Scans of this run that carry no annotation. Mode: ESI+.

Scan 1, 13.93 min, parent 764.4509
n	peak_mz	intensity
1	69.0587	5
2	257.2060	6
3	324.1860	7
4	393.2098	17
5	437.2724	7
6	439.2160	17
7	506.2929	27
8	508.3088	12
9	552.2988	85
10	587.3204	5
11	605.3677	22
12	650.3793	7
13	651.3677	100
14	764.4500	34

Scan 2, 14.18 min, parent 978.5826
n	peak_mz	intensity
1	366.2382	14
2	393.2085	12
3	465.3024	17
4	467.2839	14
5	506.2924	32
6	536.3369	24
7	605.3621	21
8	651.3713	22
9	718.4446	18
10	764.4536	65
11	817.5111	21
12	863.5200	100
13	864.5240	20
14	978.5790	51

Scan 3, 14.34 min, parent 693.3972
n	peak_mz	intensity
1	75.9267	3
2	121.1010	5
3	141.1021	100
4	164.0091	4
5	236.0686	11
6	255.2117	6
7	272.2371	12
8	290.2473	18
9	330.7355	3
10	351.7683	3
11	408.2003	3
12	543.4262	39
13	553.3011	5
14	693.3973	87

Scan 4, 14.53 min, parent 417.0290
n	peak_mz	intensity
1	56.9223	6
2	59.0486	10
3	95.9045	5
4	108.0105	5
5	139.0719	10
6	151.1978	4
7	155.0662	10
8	176.1389	4
9	197.1137	4
10	255.1562	100
11	325.0260	21
12	364.0998	4
13	381.0491	5
14	417.0261	39

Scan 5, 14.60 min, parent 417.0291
n	peak_mz	intensity
1	59.0489	5
2	117.0896	4
3	139.0724	14
4	155.0676	7
5	187.8389	2
6	197.1130	4
7	213.1082	2
8	253.1393	3
9	255.1562	100
10	325.0266	19
11	381.0530	5
12	417.0284	28

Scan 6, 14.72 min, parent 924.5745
n	peak_mz	intensity
1	113.0386	4
2	186.1115	7
3	213.1580	9
4	215.1368	6
5	243.1322	6
6	257.1495	57
7	314.1687	12
8	328.1864	100
9	328.2199	8
10	384.8649	5
11	385.2038	5
12	399.2230	40
13	680.0099	4
14	829.0444	4

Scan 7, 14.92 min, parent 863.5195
n	peak_mz	intensity
1	393.2103	17
2	437.2721	13
3	465.3047	11
4	506.2950	31
5	508.3066	13
6	518.2958	8
7	536.3403	11
8	552.2975	21
9	579.3467	9
10	605.3591	25
11	651.3678	68
12	718.4450	18
13	764.4513	100
14	863.5205	46

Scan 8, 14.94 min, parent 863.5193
n	peak_mz	intensity
1	366.2347	14
2	393.2092	14
3	437.2722	13
4	506.2941	30
5	508.3065	14
6	536.3427	13
7	552.2995	23
8	605.3606	30
9	651.3671	79
10	652.3665	15
11	718.4438	14
12	764.4508	100
13	765.4555	30
14	863.5178	42

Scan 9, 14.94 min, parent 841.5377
n	peak_mz	intensity
1	86.0959	5
2	143.0813	3
3	157.1335	3
4	158.1174	2
5	185.1284	4
6	185.1647	6
7	186.1121	15
8	213.1593	5
9	214.1179	3
10	231.1697	4
11	257.1491	79
12	300.1908	4
13	328.1861	100
14	399.2231	27

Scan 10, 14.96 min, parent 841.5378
n	peak_mz	intensity
1	86.0961	5
2	143.0805	3
3	157.1327	3
4	185.1269	3
5	185.1645	6
6	186.1119	15
7	213.1589	6
8	214.1169	3
9	231.1689	5
10	256.1649	3
11	257.1490	73
12	300.1918	4
13	328.1861	100
14	399.2229	26

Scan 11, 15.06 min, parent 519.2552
n	peak_mz	intensity
1	69.8912	4
2	111.0428	4
3	126.0055	4
4	157.0826	36
5	160.8396	4
6	176.8680	4
7	261.9324	5
8	262.2050	4
9	269.0760	4
10	287.0870	16
11	321.2776	4
12	388.0768	5
13	403.1721	100
14	519.2558	63

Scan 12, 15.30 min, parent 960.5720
n	peak_mz	intensity
1	393.2127	12
2	449.2741	22
3	450.2773	6
4	506.2936	25
5	507.2924	4
6	562.3574	25
7	563.3588	6
8	605.3604	13
9	606.3610	6
10	633.3973	14
11	643.3759	4
12	704.4290	8
13	775.4617	6
14	960.5718	100

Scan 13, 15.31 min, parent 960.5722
n	peak_mz	intensity
1	350.2065	6
2	393.2108	10
3	449.2707	22
4	450.2732	5
5	506.2929	25
6	562.3554	24
7	563.3593	6
8	572.3438	5
9	605.3634	15
10	606.3617	5
11	633.3881	11
12	718.4420	5
13	775.4782	5
14	960.5724	100

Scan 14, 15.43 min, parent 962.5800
n	peak_mz	intensity
1	82.9301	5
2	351.2053	7
3	449.2725	13
4	450.2761	14
5	451.2794	7
6	506.2898	6
7	507.2965	10
8	508.2993	10
9	562.3557	8
10	563.3555	13
11	605.3566	5
12	606.3671	5
13	607.3672	7
14	962.5767	100

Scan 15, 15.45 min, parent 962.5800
n	peak_mz	intensity
1	449.2738	11
2	450.2744	12
3	451.2784	8
4	506.2931	6
5	507.2939	8
6	508.2972	7
7	562.3545	10
8	563.3586	13
9	564.3586	9
10	605.3591	5
11	606.3621	5
12	607.3705	6
13	635.3905	5
14	962.5770	100

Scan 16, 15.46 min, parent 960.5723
n	peak_mz	intensity
1	350.2043	6
2	393.2097	10
3	449.2726	28
4	450.2742	8
5	506.2930	22
6	507.2955	5
7	562.3564	25
8	563.3601	8
9	605.3622	15
10	606.3676	6
11	633.3931	12
12	704.4310	6
13	718.4462	6
14	960.5718	100

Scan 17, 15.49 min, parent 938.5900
n	peak_mz	intensity
1	86.0962	6
2	158.1171	4
3	185.1281	3
4	185.1646	12
5	186.1121	14
6	213.1595	15
7	214.1181	4
8	215.1383	5
9	257.1492	69
10	284.1961	3
11	300.1901	4
12	328.1865	100
13	328.2210	8
14	399.2232	34

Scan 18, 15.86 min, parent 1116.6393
n	peak_mz	intensity
1	73.8851	3
2	86.0955	3
3	177.0769	3
4	185.1629	6
5	186.1129	13
6	213.1594	16
7	257.1489	60
8	328.1859	100
9	346.1863	3
10	399.2228	46
11	433.0092	3
12	512.3058	5
13	598.4169	3
14	704.3431	3

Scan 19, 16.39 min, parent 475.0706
n	peak_mz	intensity
1	57.0886	3
2	90.0849	3
3	97.0253	3
4	109.0263	3
5	139.0717	7
6	155.0670	6
7	204.2509	4
8	213.1087	8
9	255.1560	12
10	279.1830	3
11	313.1978	100
12	381.9514	3
13	383.0668	16
14	475.0678	17

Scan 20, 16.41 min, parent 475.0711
n	peak_mz	intensity
1	131.0705	4
2	139.0724	5
3	143.0852	5
4	155.0680	9
5	197.1132	4
6	213.1087	12
7	222.9484	5
8	246.1099	5
9	255.1554	16
10	283.3327	7
11	311.1807	5
12	313.1977	100
13	383.0695	18
14	475.0665	15

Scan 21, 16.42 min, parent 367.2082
n	peak_mz	intensity
1	56.9501	15
2	127.1190	17
3	135.0798	19
4	169.8216	20
5	221.7732	18
6	231.0977	100
7	246.1214	79

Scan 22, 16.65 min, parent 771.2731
n	peak_mz	intensity
1	95.0485	15
2	146.0718	13
3	147.0792	8
4	159.0799	7
5	195.1002	4
6	197.0966	15
7	212.1177	8
8	239.1432	4
9	267.1373	100
10	269.1526	5
11	293.1522	8
12	294.1940	4
13	311.1615	6
14	587.2947	8

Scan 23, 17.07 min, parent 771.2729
n	peak_mz	intensity
1	95.0488	20
2	108.9885	7
3	112.9636	7
4	125.8898	7
5	126.8970	7
6	197.0960	16
7	267.1374	100
8	312.7155	7
9	325.3578	7
10	346.9992	7
11	445.9279	7
12	494.2246	11
13	581.0931	7
14	733.5481	7

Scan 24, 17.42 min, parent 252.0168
n	peak_mz	intensity
1	59.8963	8
2	87.9234	8
3	89.0688	9
4	92.0984	8
5	131.8286	9
6	140.9175	7
7	185.0171	9
8	226.2383	7
9	229.0005	100
10	230.9982	24
11	237.0907	9
12	237.1253	8
13	247.0109	44
14	249.0086	15

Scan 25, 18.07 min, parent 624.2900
n	peak_mz	intensity
1	110.0961	3
2	138.0907	3
3	147.1166	3
4	156.1017	21
5	416.2525	2
6	434.2629	10
7	452.2715	10
8	470.3270	2
9	490.2897	9
10	508.3003	37
11	526.3110	100
12	606.2751	3
13	624.2866	4

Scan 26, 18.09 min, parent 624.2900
n	peak_mz	intensity
1	110.0962	3
2	138.0912	3
3	147.1169	3
4	156.1016	22
5	416.2517	2
6	434.2631	11
7	452.2718	10
8	490.2905	10
9	508.3000	34
10	524.3107	2
11	525.3179	3
12	526.3110	100
13	606.2759	3
14	624.2868	4

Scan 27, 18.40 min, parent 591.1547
n	peak_mz	intensity
1	97.0259	3
2	139.0729	9
3	155.0680	6
4	197.1156	4
5	213.1110	10
6	271.1504	4
7	313.1982	6
8	329.1944	8
9	371.2407	24
10	407.2185	6
11	427.2665	8
12	429.2817	100
13	499.1529	8
14	591.1548	19

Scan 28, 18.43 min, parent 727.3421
n	peak_mz	intensity
1	118.9838	5
2	118.9922	5
3	129.1153	6
4	221.9180	5
5	244.7671	5
6	335.1202	6
7	353.1571	27
8	409.7817	5
9	451.1789	5
10	481.2372	16
11	486.2022	5
12	567.2722	9
13	611.3045	33
14	727.3402	100

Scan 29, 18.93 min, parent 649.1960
n	peak_mz	intensity
1	139.0725	15
2	155.0668	7
3	213.1083	7
4	255.1552	4
5	271.1512	12
6	371.2373	6
7	387.2329	7
8	429.2823	19
9	445.2756	3
10	485.3040	6
11	487.3230	100
12	521.2811	3
13	557.1903	5
14	649.1919	16

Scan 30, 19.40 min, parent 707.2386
n	peak_mz	intensity
1	139.0726	13
2	155.0683	10
3	197.1142	5
4	213.1091	13
5	255.1565	6
6	313.1976	6
7	329.1936	10
8	387.2357	5
9	445.2749	9
10	487.3223	23
11	523.3022	5
12	543.3510	6
13	545.3656	100
14	707.2358	13

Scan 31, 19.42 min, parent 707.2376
n	peak_mz	intensity
1	139.0727	12
2	155.0676	8
3	197.1136	6
4	213.1097	11
5	271.1492	5
6	329.1936	10
7	429.2789	5
8	445.2768	10
9	487.3231	18
10	503.3171	6
11	523.2960	5
12	543.3451	5
13	545.3647	100
14	707.2372	12

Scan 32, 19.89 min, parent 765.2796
n	peak_mz	intensity
1	139.0731	15
2	155.0682	19
3	197.1157	7
4	213.1090	12
5	271.1513	12
6	329.1917	8
7	371.2410	9
8	387.2354	10
9	445.2739	7
10	503.3187	13
11	545.3683	24
12	561.3532	5
13	603.4066	100
14	765.2764	18

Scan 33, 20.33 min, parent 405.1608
n	peak_mz	intensity
1	91.0538	36
2	149.0951	3
3	165.0683	2
4	167.0850	100
5	219.1158	3
6	222.1025	3
7	237.1261	4
8	263.1412	3
9	265.1200	5
10	267.1163	3
11	283.1319	18
12	313.1225	9
13	369.1824	3

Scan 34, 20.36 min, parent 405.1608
n	peak_mz	intensity
1	58.0093	4
2	74.9501	4
3	91.0538	32
4	95.0135	4
5	129.9027	4
6	131.0842	4
7	167.0851	100
8	263.1428	11
9	265.1232	5
10	267.1157	4
11	283.1329	21
12	313.1227	8
13	317.1863	4
14	387.2697	7

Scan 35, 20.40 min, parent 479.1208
n	peak_mz	intensity
1	91.1067	5
2	149.0956	6
3	168.9634	19
4	180.9628	6
5	182.9410	6
6	192.0936	26
7	202.9021	6
8	204.0911	8
9	208.9591	100
10	244.9934	14
11	265.1208	20
12	271.0097	6
13	284.8110	6
14	295.0089	8

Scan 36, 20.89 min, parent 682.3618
n	peak_mz	intensity
1	55.0574	6
2	115.0863	19
3	147.1161	14
4	189.1623	8
5	239.0450	15
6	267.1928	6
7	337.0232	67
8	393.0859	91
9	413.0553	6
10	469.1183	23
11	492.1132	6
12	525.1790	90
13	581.2401	100
14	638.5439	5

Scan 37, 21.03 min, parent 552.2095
n	peak_mz	intensity
1	115.0543	7
2	158.0726	9
3	196.9960	32
4	210.9749	9
5	218.9796	11
6	220.1240	21
7	236.9905	100
8	237.1291	10
9	265.1219	53
10	273.0258	11
11	299.0424	6
12	312.1525	11
13	340.1439	11
14	475.1270	9

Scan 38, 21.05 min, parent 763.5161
n	peak_mz	intensity
1	125.0400	7
2	156.1328	7
3	157.8533	7
4	167.0151	8
5	215.1073	8
6	320.2847	6
7	336.6655	10
8	462.8711	8
9	465.6987	7
10	473.3515	9
11	483.2956	8
12	751.6318	8
13	763.5178	100

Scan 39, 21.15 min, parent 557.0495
n	peak_mz	intensity
1	91.0539	11
2	165.0694	18
3	179.0854	23
4	193.1008	26
5	194.1087	95
6	196.9957	100
7	198.9936	94
8	222.1035	16
9	273.0270	40
10	275.0247	39
11	283.1323	29
12	338.1301	11
13	339.1376	27
14	395.2000	18

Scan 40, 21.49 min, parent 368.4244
n	peak_mz	intensity
1	368.0609	2
2	368.1099	13
3	368.2078	2
4	368.4245	100

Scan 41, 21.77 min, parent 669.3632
n	peak_mz	intensity
1	69.9940	2
2	118.8468	2
3	283.2621	2
4	553.2767	3
5	579.2959	4
6	581.2994	3
7	582.3178	2
8	583.2891	4
9	611.3210	18
10	637.3338	9
11	638.3443	6
12	639.3156	3
13	641.3295	18
14	669.3624	100

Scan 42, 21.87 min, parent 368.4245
n	peak_mz	intensity
1	59.9828	1
2	85.9723	1
3	121.0615	1
4	121.0692	1
5	125.8747	1
6	128.1313	1
7	131.8730	1
8	134.9570	1
9	142.0354	1
10	218.1908	1
11	300.8126	1
12	341.7293	1
13	341.8170	1
14	368.4246	100

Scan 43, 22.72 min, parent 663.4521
n	peak_mz	intensity
1	327.0780	3
2	383.1399	26
3	439.2023	75
4	495.2647	100
5	551.3277	7

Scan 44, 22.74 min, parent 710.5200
n	peak_mz	intensity
1	61.0763	4
2	262.2520	5
3	329.1200	4
4	384.1393	6
5	439.2001	12
6	440.2049	33
7	441.2081	27
8	495.2669	18
9	496.2673	80
10	497.2710	100
11	552.3304	14
12	553.3300	21
13	577.2452	4
14	625.7745	4

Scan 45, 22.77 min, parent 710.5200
n	peak_mz	intensity
1	79.9816	5
2	247.2238	4
3	269.2474	5
4	384.1397	6
5	385.1461	7
6	439.1999	11
7	440.2043	37
8	441.2079	26
9	495.2666	19
10	496.2675	97
11	497.2711	100
12	552.3295	17
13	553.3322	25
14	590.3424	4

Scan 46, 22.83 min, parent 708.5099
n	peak_mz	intensity
1	54.9003	5
2	64.0950	6
3	141.0222	5
4	152.1701	6
5	298.7453	5
6	310.3327	5
7	407.2772	5
8	422.4810	5
9	439.2035	31
10	495.2646	100
11	551.3226	15
12	564.6213	6

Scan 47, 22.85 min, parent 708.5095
n	peak_mz	intensity
1	327.0761	2
2	328.0809	3
3	383.1398	6
4	439.2021	29
5	495.2646	100
6	551.3276	20

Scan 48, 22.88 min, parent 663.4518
n	peak_mz	intensity
1	327.0773	4
2	383.1393	28
3	439.2021	75
4	495.2643	100
5	551.3297	5

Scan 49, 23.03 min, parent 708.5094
n	peak_mz	intensity
1	68.0701	5
2	78.9748	5
3	213.0482	5
4	334.9985	5
5	346.2651	5
6	346.4248	5
7	364.3651	5
8	383.1390	9
9	391.9283	5
10	439.2041	29
11	495.2647	100
12	551.3230	18
13	608.4099	5
14	690.3104	5

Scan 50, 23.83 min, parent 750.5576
n	peak_mz	intensity
1	71.0850	18
2	85.1004	8
3	149.9908	8
4	170.0217	5
5	201.8927	5
6	294.7408	5
7	327.0777	100
8	397.9716	5
9	453.2188	90
10	467.3709	5
11	579.3593	34
12	589.7144	5
13	705.4935	5
14	718.6757	5

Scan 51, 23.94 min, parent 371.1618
n	peak_mz	intensity
1	50.0800	5
2	65.9004	5
3	66.9937	5
4	76.9757	6
5	96.9042	5
6	98.9718	6
7	109.0750	5
8	111.9899	6
9	188.0118	6
10	191.8799	6
11	198.9841	6
12	307.1312	6
13	343.1366	6
14	371.1631	100

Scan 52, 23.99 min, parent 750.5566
n	peak_mz	intensity
1	53.0699	5
2	71.0849	12
3	104.9326	6
4	114.1298	7
5	187.0590	6
6	199.0790	7
7	271.9077	6
8	327.0766	100
9	387.0146	8
10	453.2174	93
11	512.4033	7
12	536.1854	7
13	579.3552	32
14	747.5634	10

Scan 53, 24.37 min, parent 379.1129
n	peak_mz	intensity
1	90.9765	3
2	133.9338	2
3	142.9382	65
4	160.9489	4
5	164.0980	2
6	223.9589	2
7	311.1255	100
8	329.1354	4
9	342.1527	2

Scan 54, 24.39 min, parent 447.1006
n	peak_mz	intensity
1	76.0806	3
2	82.9359	3
3	87.9996	3
4	89.8844	3
5	142.9381	36
6	147.9344	3
7	164.8325	3
8	180.7844	3
9	235.7645	3
10	290.2340	3
11	311.1254	100
12	311.9429	3
13	329.1340	4
14	395.9135	3

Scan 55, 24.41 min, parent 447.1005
n	peak_mz	intensity
1	77.0904	3
2	94.1256	3
3	101.0904	3
4	129.0442	3
5	142.9384	31
6	168.1618	3
7	311.1254	100
8	329.1339	5
9	352.2376	3
10	439.4463	3

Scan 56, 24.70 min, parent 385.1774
n	peak_mz	intensity
1	54.0737	5
2	70.0832	5
3	70.9400	5
4	106.0854	6
5	140.9233	6
6	141.1210	6
7	174.9864	6
8	211.1118	6
9	312.0629	5
10	373.4518	6
11	385.1775	100

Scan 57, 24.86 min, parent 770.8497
n	peak_mz	intensity
1	90.9763	23
2	158.9638	50
3	226.9510	100

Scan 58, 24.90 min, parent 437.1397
n	peak_mz	intensity
1	191.0362	58
2	205.0518	39
3	207.0311	40
4	232.0755	43
5	233.0831	100
6	246.0910	78
7	247.0986	31
8	249.0774	16
9	273.1154	16
10	274.1223	19
11	311.1511	20
12	334.1670	82
13	414.1235	31
14	432.1342	70

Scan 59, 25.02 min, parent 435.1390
n	peak_mz	intensity
1	72.0936	3
2	131.0847	5
3	237.9001	3
4	267.0828	7
5	285.0930	5
6	351.0724	5
7	367.0667	12
8	369.0804	27
9	379.0883	6
10	389.1061	30
11	394.1111	3
12	407.1174	100
13	412.1233	34
14	430.1330	20

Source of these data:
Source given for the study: environmental samples
Acquired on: Q Exactive
Preparation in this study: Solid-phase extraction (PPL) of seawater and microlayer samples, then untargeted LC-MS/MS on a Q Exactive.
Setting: seaspray mesocosm
Material: sea surface microlayer
Extract: solid-phase extraction (PPL)
Dataset: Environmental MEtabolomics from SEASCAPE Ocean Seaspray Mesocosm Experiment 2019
